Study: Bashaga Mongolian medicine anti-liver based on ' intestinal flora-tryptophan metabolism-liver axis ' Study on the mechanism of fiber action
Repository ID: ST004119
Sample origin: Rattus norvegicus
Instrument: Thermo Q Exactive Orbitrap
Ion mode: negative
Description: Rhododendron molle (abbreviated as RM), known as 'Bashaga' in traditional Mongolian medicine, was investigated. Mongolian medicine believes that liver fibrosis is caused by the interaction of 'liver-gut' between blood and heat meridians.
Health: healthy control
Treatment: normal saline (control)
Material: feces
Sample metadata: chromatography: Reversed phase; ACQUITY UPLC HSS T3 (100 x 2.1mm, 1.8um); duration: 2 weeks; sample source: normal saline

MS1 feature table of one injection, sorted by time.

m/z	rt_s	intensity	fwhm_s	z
257.1031	184	4.1e5	23	-
301.1295	184	3.9e5	17	-
333.1015	184	3.7e5	21	-
350.9682	184	3.3e5	15	-
337.0391	184	3.3e5	11	-
226.1081	184	3.0e5	11	-
279.0910	184	2.6e5	8	-
259.0724	184	2.4e5	11	-
239.0557	184	2.1e5	8	-
289.0754	184	2.1e5	17	-
409.2813	184	1.9e5	13	-
461.1852	184	1.8e5	11	-
425.1031	184	1.8e5	11	-
277.1228	184	1.8e5	11	-
216.0331	184	1.7e5	11	-
194.9053	184	1.7e5	15	-
357.2146	184	1.5e5	8	-
289.9983	184	1.5e5	8	-
665.2822	184	1.5e5	13	-
194.0452	184	1.5e5	11	-
189.1126	184	1.5e5	19	-
227.0559	184	1.4e5	19	-
281.0702	184	1.3e5	32	-
308.0781	184	1.3e5	19	-
164.0345	184	1.2e5	15	-
330.0652	184	1.2e5	15	-
339.1115	184	1.1e5	11	-
335.0805	184	1.0e5	19	-
435.1305	184	6.2e4	19	-
379.1058	184	4.6e4	13	-
374.1243	184	4.1e4	15	-
197.0812	184	3.5e4	11	-
296.6170	186	4.8e5	8	-
363.1590	186	4.0e5	8	-
201.0763	186	2.9e5	13	-
248.0561	186	2.9e5	11	-
235.0645	186	2.7e5	25	-
291.0239	186	2.2e5	8	-
274.0332	186	2.1e5	8	-
291.0910	186	2.0e5	17	-
348.9525	186	1.8e5	8	-
244.0284	186	1.8e5	8	-
295.0861	186	1.7e5	13	-
449.1849	186	1.7e5	15	-
330.2036	186	1.6e5	11	-
299.0708	186	1.5e5	15	-
324.9453	186	1.5e5	11	-
132.0444	186	1.4e5	21	-
238.0177	186	1.3e5	8	-
299.1137	186	1.3e5	25	-
196.0609	186	1.2e5	53	-
327.1102	186	1.0e5	19	-
160.0242	186	9.9e4	17	-
489.1802	186	5.9e4	17	-
433.1143	186	5.4e4	8	-
377.1249	188	4.1e5	13	-
300.1930	188	1.2e5	21	-
287.1614	188	1.2e5	17	-
261.0879	188	9.6e4	11	-
314.1068	190	4.8e5	8	-
366.8873	190	3.6e5	8	-
368.8846	190	3.3e5	15	-
365.1272	190	2.4e5	15	-
394.1142	190	1.8e5	13	-
277.1559	190	1.7e5	11	-
435.2056	190	1.4e5	17	-
294.0986	190	1.3e5	15	-
391.1982	190	9.7e4	17	-
557.1413	190	9.4e4	13	-
317.1036	192	4.2e5	10	-
255.0875	192	4.2e5	13	-
287.0962	192	3.9e5	8	-
197.1177	192	3.6e5	8	-
323.1171	192	2.5e5	21	-
180.0294	192	2.1e5	15	-
254.1034	192	1.8e5	17	-
265.0756	192	1.7e5	6	-
337.0965	192	1.5e5	11	-
223.0607	192	1.5e5	25	-
285.1458	192	1.5e5	15	-
351.1117	192	1.4e5	13	-
240.0875	192	1.3e5	11	-
417.1592	192	1.2e5	13	-
304.0945	192	1.1e5	23	-
545.3339	192	1.0e5	17	-
225.0403	192	1.0e5	13	-
301.1400	192	9.8e4	11	-
303.6070	192	9.8e4	6	-
430.0935	192	8.9e4	8	-
573.2921	192	8.5e4	15	-
247.0646	192	8.5e4	19	-
359.1715	192	8.2e4	21	-
152.0343	192	8.1e4	15	-
463.1642	192	7.1e4	28	-
459.1694	192	6.8e4	17	-
453.2161	192	6.7e4	8	-
211.0607	192	6.7e4	38	-
295.1301	192	6.3e4	40	-
427.2337	194	4.7e5	10	-
323.0807	194	4.0e5	8	-
135.0440	194	3.6e5	8	-
377.2183	194	3.2e5	13	-
241.0715	194	3.0e5	10	-
361.1413	194	3.0e5	6	-
305.1606	194	2.9e5	10	-
295.1213	194	2.9e5	8	-
247.1186	194	2.7e5	8	-
283.0858	194	2.5e5	10	-
349.0025	194	2.3e5	8	-
317.1606	194	2.1e5	10	-
329.0700	194	2.1e5	13	-
215.1284	194	1.9e5	27	-
291.1815	194	1.9e5	8	-
137.0233	194	1.7e5	10	-
262.0718	194	1.7e5	21	-
213.0763	194	1.5e5	21	-
367.1763	194	1.4e5	10	-
289.1117	194	1.4e5	10	-
362.1454	194	1.3e5	10	-
464.2765	194	1.2e5	8	-
199.0969	194	1.1e5	13	-
321.1463	194	1.1e5	8	-
391.1052	194	1.0e5	23	-
341.0701	194	9.9e4	13	-
196.0067	194	9.2e4	13	-
181.1226	194	8.6e4	6	-
299.1250	194	7.8e4	10	-
382.2320	194	7.7e4	10	-
459.1310	194	6.8e4	13	-
215.0921	196	4.8e5	34	-
487.2370	196	4.7e5	6	-
261.1343	196	4.7e5	25	-
575.3207	196	4.1e5	6	-
253.1080	196	3.6e5	10	-
631.2410	196	3.0e5	6	-
473.3235	196	3.0e5	8	-
424.2194	196	2.7e5	6	-
591.2823	196	2.4e5	8	-
353.1971	196	2.3e5	15	-
482.2870	196	2.3e5	12	-
349.0960	196	2.1e5	8	-
178.0501	196	1.4e5	13	-
365.1613	196	1.4e5	6	-
261.1707	196	1.3e5	10	-
461.1486	196	1.2e5	23	-
157.0860	196	1.1e5	6	-
320.0803	196	7.6e4	8	-
239.0921	200	1.9e5	17	-
216.0128	200	8.5e4	19	-
323.1617	200	8.3e4	15	-
289.0756	202	4.8e5	15	-
826.5577	202	4.7e5	8	-
319.2124	202	3.7e5	19	-
333.1921	202	3.6e5	15	-
399.0833	202	3.4e5	8	-
307.1222	202	3.2e5	19	-
276.0856	202	2.3e5	15	-
107.0490	202	2.0e5	11	-
263.0962	202	1.9e5	15	-
269.1034	202	1.9e5	11	-
417.1953	202	1.9e5	30	-
151.0390	202	1.8e5	17	-
275.1502	202	1.7e5	17	-
155.8647	202	1.4e5	21	-
131.0362	202	1.1e5	11	-
331.1400	202	7.5e4	27	-
303.1236	204	4.7e5	8	-
287.0924	204	4.4e5	8	-
203.1282	204	4.3e5	13	-
579.1509	204	4.0e5	8	-
211.0970	204	3.8e5	13	-
313.1658	204	3.8e5	47	-
423.2968	204	2.9e5	8	-
136.8905	204	2.8e5	8	-
349.1325	204	2.8e5	21	-
649.2881	204	2.5e5	15	-
405.1196	204	2.4e5	13	-
375.2028	204	2.4e5	17	-
448.2815	204	2.3e5	11	-
407.2652	204	2.3e5	8	-
227.0922	204	1.9e5	17	-
323.1489	204	1.8e5	19	-
401.1272	204	1.8e5	19	-
153.8676	204	1.8e5	13	-
435.2599	204	1.8e5	21	-
498.3157	204	1.7e5	17	-
341.1031	204	1.7e5	13	-
452.2506	204	1.7e5	26	-
543.3177	204	1.7e5	15	-
445.1139	204	1.6e5	8	-
275.0599	204	1.5e5	6	-
373.0948	204	1.4e5	27	-
425.2184	204	1.2e5	36	-
303.1814	204	1.2e5	17	-
154.0611	204	1.2e5	6	-
429.1955	204	1.2e5	11	-
213.1129	204	8.1e4	34	-
285.1343	207	4.8e5	34	-
209.0807	207	4.7e5	21	-
240.0876	207	4.1e5	8	-
591.3191	207	3.9e5	8	-
419.2111	207	3.4e5	13	-
530.2542	207	2.9e5	17	-
171.1018	207	2.1e5	8	-
427.0129	207	2.1e5	8	-
315.0888	207	2.0e5	11	-
329.1606	207	2.0e5	40	-
619.3153	207	1.1e5	25	-
377.1267	207	1.0e5	13	-
633.2562	207	9.5e4	17	-
403.1035	209	3.5e5	13	-
249.0801	209	2.2e5	19	-
267.0910	209	2.0e5	13	-
204.0295	209	2.0e5	10	-
347.2077	209	2.0e5	23	-
324.0006	209	1.9e5	8	-
417.2134	209	1.8e5	25	-
439.2697	209	1.7e5	21	-
319.1304	209	1.7e5	15	-
451.2005	209	1.4e5	38	-
496.2404	209	1.4e5	13	-
465.1798	209	1.4e5	13	-
217.1441	209	1.4e5	11	-
615.2827	209	1.3e5	26	-
573.2731	209	1.3e5	25	-
553.3018	209	1.3e5	21	-
389.1818	209	1.2e5	13	-
265.0753	211	4.9e5	17	-
357.1920	211	4.8e5	23	-
421.1537	211	4.8e5	17	-
415.1793	211	4.5e5	15	-
224.0924	211	4.1e5	19	-
188.0345	211	4.0e5	8	-
120.0524	211	3.9e5	8	-
247.1548	211	3.8e5	11	-
229.1078	211	3.7e5	17	-
495.2958	211	3.5e5	26	-
335.1170	211	3.5e5	19	-
281.0818	211	3.3e5	11	-
353.1272	211	3.3e5	15	-
364.9970	211	2.9e5	8	-
361.1320	211	2.9e5	17	-
472.0099	211	2.8e5	8	-
431.1743	211	2.8e5	23	-
185.0812	211	2.7e5	8	-
381.1588	211	2.6e5	15	-
255.1237	211	2.6e5	21	-
273.1345	211	2.3e5	15	-
333.1006	211	2.2e5	21	-
454.2657	211	2.2e5	15	-
437.3019	211	2.1e5	8	-
447.1694	211	2.0e5	19	-
530.3412	211	1.9e5	26	-
433.2443	211	1.9e5	21	-
231.1599	211	1.9e5	19	-
345.1921	211	1.7e5	28	-
410.2398	211	1.7e5	13	-
513.3074	211	1.6e5	21	-
541.3017	211	1.4e5	34	-
419.2652	211	1.4e5	34	-
569.2387	211	1.4e5	8	-
261.0802	211	1.3e5	10	-
365.0796	211	1.3e5	8	-
313.1293	211	1.2e5	40	-
617.2992	211	1.2e5	26	-
353.1604	211	1.2e5	51	-
435.2388	211	1.2e5	19	-
321.1819	213	4.6e5	8	-
383.2079	213	4.5e5	26	1
337.1327	213	3.4e5	8	-
429.1586	213	3.1e5	21	-
433.1901	213	3.1e5	17	-
297.1343	213	3.0e5	21	-
197.0812	213	2.8e5	15	-
347.1169	213	2.7e5	19	-
653.3386	213	2.7e5	8	-
295.1186	213	2.5e5	13	-
621.2934	213	2.5e5	11	-
311.1501	213	2.5e5	30	-
437.2542	213	2.5e5	30	-
163.0392	213	2.2e5	15	-
333.1379	213	2.2e5	23	-
437.2209	213	2.1e5	21	-
403.1428	213	2.1e5	19	-
355.1763	213	2.1e5	38	-
325.1310	213	1.9e5	19	-
341.1601	213	1.9e5	28	-
523.2901	213	1.7e5	15	-
401.1637	213	1.6e5	23	-
331.0834	213	1.6e5	17	-
449.1851	213	1.5e5	21	-
543.2631	213	1.4e5	19	-
379.1429	213	1.4e5	28	-
417.2496	213	1.3e5	17	-
445.1536	213	1.3e5	29	-
419.1372	213	1.3e5	27	-
377.1628	213	1.3e5	13	-
321.1374	213	1.2e5	19	-
555.2627	213	1.2e5	34	-
511.2914	213	1.2e5	15	-
297.1707	215	4.2e5	36	1
261.1131	215	3.4e5	13	-
405.2495	215	3.2e5	23	-
235.1006	215	3.1e5	9	-
271.0613	215	3.0e5	13	-
387.1090	215	3.0e5	28	-
359.1150	215	2.9e5	15	-
541.3385	215	2.2e5	30	-
483.2060	215	2.1e5	32	-
289.1119	215	1.7e5	13	-
327.1450	215	1.7e5	21	-
399.2027	215	1.5e5	51	-
603.3204	215	1.4e5	17	-
263.1289	215	1.4e5	23	-
371.2074	215	1.3e5	47	-
559.2578	215	1.2e5	36	-
465.3048	215	1.1e5	30	-
601.3049	215	1.1e5	15	-
443.1383	215	1.0e5	13	-
393.0655	217	4.7e5	11	-
337.1658	217	4.6e5	15	-
365.2334	217	4.4e5	11	-
401.2181	217	3.4e5	36	-
409.2231	217	3.1e5	34	-
551.3228	217	3.0e5	15	-
539.3227	217	3.0e5	41	-
279.0908	217	2.9e5	11	-
470.2293	217	2.8e5	9	-
489.2705	217	2.6e5	17	-
267.1238	217	2.4e5	34	-
425.1852	217	2.2e5	17	-
425.3027	217	2.0e5	9	-
293.1065	217	2.0e5	23	-
343.1763	217	1.9e5	23	-
419.1848	217	1.8e5	17	-
253.1445	217	1.8e5	28	-
327.1814	217	1.7e5	54	-
565.3203	217	1.7e5	9	-
557.2780	217	1.7e5	13	-
499.3281	217	1.6e5	32	-
450.2349	217	1.4e5	22	-
421.2813	217	1.3e5	15	-
228.0747	217	1.3e5	26	-
555.3172	217	1.3e5	24	-
643.3348	217	1.1e5	11	-
397.0912	217	1.1e5	15	-
371.1714	217	1.1e5	21	-
369.1919	217	1.0e5	26	-
321.1715	217	8.5e4	9	-
381.2285	219	4.6e5	13	-
269.1395	219	4.2e5	36	-
385.2235	219	4.0e5	45	-
279.1238	219	3.8e5	17	-
525.3071	219	3.6e5	24	-
408.2241	219	2.8e5	15	-
575.2877	219	2.6e5	13	-
445.3284	219	2.1e5	9	-
507.2966	219	2.1e5	39	-
500.2978	219	1.8e5	13	-
259.1815	219	1.7e5	15	-
569.3336	219	1.5e5	13	-
507.2804	219	1.4e5	26	-
413.2176	219	1.0e5	34	-
185.1176	219	8.8e4	11	-
512.2684	222	4.1e5	11	-
235.0643	222	3.1e5	17	-
373.1870	222	2.6e5	26	-
483.2370	222	2.4e5	9	-
345.1351	222	2.2e5	9	-
395.2084	222	2.1e5	24	-
537.3072	222	1.9e5	28	-
445.2266	222	1.3e5	9	-
493.2806	222	1.2e5	24	-
555.3536	222	1.0e5	28	-
479.3015	224	4.7e5	37	1
515.3125	224	4.3e5	15	1
391.2704	224	3.6e5	28	-
343.1198	224	2.5e5	17	-
355.1224	224	2.4e5	11	-
482.2609	224	2.3e5	13	1
257.1758	224	2.1e5	17	-
581.1665	224	1.9e5	11	-
273.0769	224	1.7e5	13	-
423.2964	224	1.6e5	11	-
197.1176	224	1.1e5	13	-
505.2808	224	8.9e4	37	-
504.3049	224	8.5e4	24	-
430.2269	226	3.9e5	22	-
485.2214	226	3.6e5	17	1
537.3435	226	3.3e5	22	1
407.3007	226	2.1e5	11	-
605.2980	226	1.6e5	19	-
457.1906	226	1.2e5	13	-
323.1248	226	1.2e5	11	-
633.2934	226	1.0e5	15	-
481.2801	226	1.0e5	26	-
267.0732	226	9.3e4	9	-
417.2284	226	7.1e4	26	-
253.0506	228	5.0e5	9	-
375.2753	228	4.8e5	28	1
